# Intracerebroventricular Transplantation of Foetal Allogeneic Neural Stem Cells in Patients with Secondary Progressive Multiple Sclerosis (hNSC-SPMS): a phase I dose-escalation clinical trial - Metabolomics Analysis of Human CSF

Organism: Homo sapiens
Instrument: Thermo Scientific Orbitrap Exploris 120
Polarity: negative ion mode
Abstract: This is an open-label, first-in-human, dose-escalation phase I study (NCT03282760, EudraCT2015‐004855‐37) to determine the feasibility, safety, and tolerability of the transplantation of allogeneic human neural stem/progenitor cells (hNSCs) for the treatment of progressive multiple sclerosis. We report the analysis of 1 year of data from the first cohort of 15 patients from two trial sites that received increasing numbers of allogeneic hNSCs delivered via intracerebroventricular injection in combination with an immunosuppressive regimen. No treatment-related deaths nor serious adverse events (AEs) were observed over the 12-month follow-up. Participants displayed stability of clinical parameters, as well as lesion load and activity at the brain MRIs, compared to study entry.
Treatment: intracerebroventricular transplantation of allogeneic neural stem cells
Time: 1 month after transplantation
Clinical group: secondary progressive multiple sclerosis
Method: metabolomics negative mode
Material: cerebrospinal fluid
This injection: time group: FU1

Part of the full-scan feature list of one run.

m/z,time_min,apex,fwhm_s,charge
512.362,2.84,2.5e5,3,-
92.021,2.84,2.5e5,2,-
596.103,2.84,2.4e5,1,1
953.123,2.84,2.3e5,2,1
749.077,2.84,2.1e5,2,-
844.607,2.84,1.6e5,2,-
261.985,2.84,1.0e5,1,-
194.906,2.84,9.3e4,1,-
391.306,2.84,3.6e5,2,-
221.121,2.84,2.7e5,3,-
160.038,2.84,1.2e5,1,-
639.128,2.85,1.4e6,2,1
367.262,2.85,4.6e5,1,-
537.078,2.85,3.4e5,2,-
134.895,2.85,1.3e6,4,-
241.217,2.85,1.1e6,2,-
859.091,2.85,4.1e5,4,-
663.104,2.85,2.3e5,2,-
822.117,2.85,1.6e5,1,-
82.954,2.85,1.3e5,2,-
299.099,2.86,7.1e5,2,-
112.988,2.86,4.3e5,3,-
119.947,2.86,2.4e5,1,-
241.039,2.86,1.2e6,2,-
567.088,2.86,8.7e5,1,1
155.002,2.86,5.6e5,3,-
136.863,2.86,5.2e5,3,-
93.001,2.86,4.8e5,3,-
595.102,2.86,4.2e5,4,-
285.065,2.86,4.2e5,2,-
116.972,2.86,3.6e5,3,-
595.156,2.86,3.5e5,2,-
571.513,2.86,3.5e5,2,-
127.001,2.86,3.4e5,4,-
150.009,2.86,3.3e5,2,-
277.051,2.86,3.2e5,3,-
125.900,2.86,2.2e5,2,-
317.072,2.87,1.3e6,2,-
315.058,2.87,1.3e6,2,-
323.220,2.87,6.7e5,1,-
80.917,2.87,6.1e5,36,-
858.093,2.87,5.5e5,3,-
857.093,2.87,5.0e5,3,-
74.990,2.87,4.7e5,2,-
321.063,2.87,4.5e5,2,-
431.033,2.87,4.0e5,2,-
173.025,2.87,3.8e5,2,-
597.081,2.87,3.4e5,4,-
359.047,2.87,3.4e5,2,-
99.926,2.87,3.1e5,3,-
316.058,2.87,2.8e5,1,-
359.084,2.87,2.6e5,2,-
312.172,2.87,2.4e5,26,-
180.034,2.87,2.2e5,1,-
275.054,2.87,1.1e6,2,-
227.022,2.87,6.6e5,2,-
301.023,2.87,4.1e5,3,-
593.373,2.87,4.0e5,6,-
225.008,2.87,3.5e5,2,-
929.133,2.87,2.9e5,3,-
599.078,2.87,2.2e5,4,-
92.928,2.87,1.8e5,3,-
504.122,2.87,1.4e6,2,-
703.340,2.87,1.1e6,1,-
611.133,2.87,1.1e6,2,-
671.154,2.87,1.1e6,1,1
511.115,2.87,1.1e6,1,-
300.026,2.87,6.2e5,3,-
860.091,2.87,4.1e5,2,1
135.895,2.87,2.3e5,3,-
584.079,2.87,2.2e5,3,-
725.105,2.87,2.2e5,2,-
136.892,2.88,4.5e5,3,-
551.148,2.88,4.3e5,2,-
723.108,2.88,3.2e5,2,-
444.245,2.88,2.8e5,1,-
225.032,2.88,2.8e5,2,-
221.121,2.88,2.8e5,2,-
365.265,2.89,1.2e6,1,-
367.262,2.89,3.8e5,1,-
931.131,2.89,2.4e5,2,-
300.043,2.89,1.2e5,3,-
733.065,2.89,3.4e5,1,-
248.080,2.89,3.2e5,2,-
536.381,2.89,2.2e5,5,-
93.021,2.89,2.2e5,2,-
614.076,2.89,1.9e5,3,-
880.213,2.89,1.8e5,1,-
284.268,2.89,9.8e4,6,-
253.217,2.90,5.8e5,3,-
519.391,2.90,4.0e5,8,-
465.307,2.90,3.3e5,6,1
227.202,2.90,2.1e5,4,-
149.061,2.90,1.8e5,3,-
847.623,2.90,1.3e5,3,-
701.594,2.90,4.6e5,3,-
803.662,2.90,3.6e5,2,1
898.153,2.90,1.2e5,3,-
257.176,2.90,1.1e5,2,-
660.568,2.91,2.2e5,2,-
450.261,2.91,1.4e5,2,-
405.286,2.91,1.3e5,3,-
171.139,2.91,1.0e5,2,-
473.385,2.91,1.1e6,2,-
701.521,2.91,9.8e5,2,1
533.352,2.91,9.2e5,3,1
627.520,2.91,7.0e5,1,1
407.266,2.91,6.3e5,3,-
585.510,2.91,5.1e5,2,1
701.503,2.91,4.1e5,2,1
611.329,2.91,2.7e5,2,-
641.573,2.91,2.4e5,2,-
128.035,2.91,1.3e5,4,-
433.332,2.91,1.1e5,1,-
894.157,2.91,1.2e6,4,1
534.409,2.91,8.8e5,5,1
283.264,2.91,7.3e5,3,-
613.542,2.91,4.7e5,2,1
537.078,2.91,3.7e5,1,-
583.494,2.91,2.9e5,2,-
845.617,2.91,2.5e5,2,-
702.597,2.91,2.5e5,2,-
846.621,2.91,2.3e5,2,-
520.393,2.91,1.4e5,3,-
156.912,2.91,1.3e5,2,-
269.249,2.91,1.2e5,2,-
281.249,2.91,1.1e5,2,-
893.156,2.92,1.3e6,4,-
279.233,2.92,1.2e6,1,1
449.258,2.92,6.5e5,3,-
265.148,2.92,5.7e5,9,-
803.106,2.92,5.5e5,12,1
609.510,2.92,4.6e5,1,-
617.482,2.92,3.8e5,3,1
163.040,2.92,2.5e5,4,-
611.384,2.92,2.4e5,3,-
535.403,2.92,1.9e5,3,-
129.056,2.92,1.6e5,5,-
465.110,2.92,1.4e5,4,-
479.338,2.92,1.4e5,2,-
677.449,2.92,1.4e5,3,-
469.283,2.92,1.3e5,4,-
325.184,2.92,9.3e5,15,-
239.077,2.92,8.2e5,9,-
613.076,2.92,3.7e5,4,-
871.185,2.92,3.6e5,2,-
88.004,2.92,2.8e5,8,-
844.607,2.92,1.5e5,7,-
103.040,2.92,1.4e5,5,-
285.083,2.92,1.4e5,2,-
121.030,2.92,1.3e5,5,-
516.391,2.92,1.2e5,2,-
504.122,2.92,8.3e4,2,-
779.570,2.92,7.3e4,2,-
867.187,2.93,1.2e6,2,-
443.242,2.93,1.1e6,3,1
748.147,2.93,1.1e6,1,1
371.066,2.93,9.7e5,2,1
500.089,2.93,6.3e5,6,-
587.339,2.93,5.1e5,3,1
89.024,2.93,4.3e5,9,-
677.550,2.93,3.6e5,1,-
323.220,2.93,3.2e5,1,-
299.099,2.93,3.2e5,7,-
172.958,2.93,2.6e5,2,-
715.610,2.93,2.1e5,1,-
956.151,2.93,1.9e5,2,1
526.109,2.93,1.7e5,2,-
419.152,2.93,1.6e5,5,-
612.386,2.93,1.6e5,3,-
449.294,2.93,1.5e5,6,-
299.081,2.93,1.3e5,6,-
277.184,2.93,1.2e5,7,-
612.331,2.93,1.1e5,2,-
799.125,2.93,1.1e5,1,-
112.999,2.93,9.1e4,2,-
510.119,2.93,7.4e4,3,-
143.071,2.93,7.4e4,3,-
929.133,2.93,5.8e5,3,1
647.110,2.93,2.0e5,1,-
236.096,2.93,1.9e5,21,-
881.083,2.93,1.6e5,3,-
425.071,2.93,1.4e5,7,-
329.288,2.93,1.3e5,3,-
240.077,2.93,1.1e5,3,-
94.925,2.93,1.0e5,6,-
649.107,2.93,8.2e4,3,-
142.020,2.93,7.5e4,6,-
103.004,2.94,1.2e5,2,-
663.104,2.94,1.0e5,2,1
240.081,2.94,8.9e4,6,-
502.087,2.94,8.1e4,4,-
917.059,2.94,7.6e4,1,-
572.112,2.94,9.4e5,5,-
155.002,2.94,6.9e5,3,-
574.109,2.94,5.1e5,5,-
417.341,2.94,4.4e5,6,1
275.054,2.94,4.1e5,6,-
512.362,2.94,3.2e5,2,-
575.106,2.94,3.2e5,5,1
